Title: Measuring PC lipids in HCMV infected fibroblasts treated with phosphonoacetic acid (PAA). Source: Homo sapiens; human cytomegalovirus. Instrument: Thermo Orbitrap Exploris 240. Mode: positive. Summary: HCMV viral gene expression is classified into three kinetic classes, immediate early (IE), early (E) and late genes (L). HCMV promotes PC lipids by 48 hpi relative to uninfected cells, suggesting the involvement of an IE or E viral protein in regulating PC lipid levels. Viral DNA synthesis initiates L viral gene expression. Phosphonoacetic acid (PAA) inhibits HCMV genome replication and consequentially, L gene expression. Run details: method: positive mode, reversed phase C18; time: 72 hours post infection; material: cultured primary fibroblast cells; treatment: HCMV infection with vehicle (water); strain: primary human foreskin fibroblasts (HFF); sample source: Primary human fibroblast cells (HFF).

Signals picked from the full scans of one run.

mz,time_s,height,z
471.7956,1572,3.4e5,-
439.8057,1572,2.9e5,1
470.8115,1572,2.5e5,-
453.8579,1572,2.1e5,-
481.8889,1572,1.6e5,-
511.8470,1572,1.4e5,-
531.8531,1572,1.1e5,-
483.8158,1572,1.1e5,-
503.8219,1572,1.0e5,-
489.8062,1572,7.0e4,-
570.7127,1572,6.8e4,-
545.8686,1572,6.5e4,-
274.2740,1589,1.3e5,1
255.2319,1593,6.8e4,-
295.1903,1594,8.5e4,-
277.1798,1595,1.9e5,1
543.3400,1595,9.1e4,-
309.2059,1595,9.1e4,-
565.3531,1595,8.7e4,-
290.2689,1595,7.7e4,-
587.3660,1595,6.9e4,1
521.3267,1596,9.1e4,-
1024.6210,1596,8.3e4,-
221.1172,1597,1.3e5,-
936.5675,1597,1.3e5,1
499.3139,1597,1.2e5,-
980.5940,1597,1.0e5,1
226.1995,1597,8.3e4,-
617.3848,1597,6.6e4,-
372.2169,1598,1.8e5,-
750.5587,1598,1.2e5,-
291.1955,1598,9.0e4,-
327.0781,1598,7.4e4,-
848.5153,1599,1.6e5,1
892.5418,1599,1.5e5,1
573.3583,1599,1.4e5,2
639.3975,1599,7.9e4,-
1041.6340,1599,7.7e4,-
722.5048,1599,7.0e4,-
546.4002,1599,6.7e4,-
804.4892,1600,2.2e5,1
399.2507,1600,1.5e5,-
515.4239,1600,1.2e5,-
644.4941,1600,1.1e5,-
507.3186,1600,9.2e4,-
249.1849,1600,8.1e4,-
371.1627,1600,6.7e4,-
595.3712,1601,1.7e5,2
760.4632,1601,1.4e5,-
551.3451,1601,1.0e5,2
529.4395,1601,7.4e4,-
702.5361,1602,1.5e5,-
544.1374,1602,1.3e5,-
672.4102,1602,1.1e5,-
386.2326,1602,1.1e5,-
1084.6578,1602,9.8e4,-
628.3842,1602,9.0e4,-
248.0254,1602,6.7e4,-
716.4371,1603,1.3e5,1
1040.6313,1603,1.3e5,-
361.2221,1603,7.9e4,-
296.2219,1603,7.1e4,-
313.1434,1604,3.8e5,1
490.3372,1604,2.4e5,1
329.1594,1604,1.3e5,-
400.2481,1604,1.1e5,-
426.2179,1604,8.0e4,-
732.5492,1604,7.9e4,-
419.3157,1604,7.8e4,-
529.8330,1604,6.6e4,-
546.1349,1604,6.5e4,-
462.3060,1605,2.0e5,-
205.0859,1605,1.9e5,-
556.4416,1605,1.9e5,-
476.3216,1605,1.3e5,-
404.2363,1605,1.2e5,-
402.3579,1605,1.2e5,-
424.3633,1605,1.1e5,-
634.4524,1605,1.0e5,-
318.2441,1605,7.8e4,-
688.5200,1605,7.7e4,-
658.5098,1606,2.0e5,-
548.3858,1606,1.9e5,1
864.5259,1606,1.6e5,1
996.6045,1606,1.6e5,1
762.2187,1606,1.2e5,-
675.1471,1606,9.8e4,-
908.2589,1606,8.9e4,-
508.3995,1606,7.5e4,-
372.3474,1606,7.4e4,-
482.4050,1606,3.5e5,-
504.3529,1606,3.1e5,1
614.4835,1606,3.1e5,-
468.3891,1606,2.3e5,-
952.5788,1606,2.1e5,1
428.3371,1606,1.1e5,-
536.1651,1606,9.8e4,-
649.5067,1606,9.7e4,-
403.2326,1607,4.0e5,-
908.5521,1607,2.1e5,1
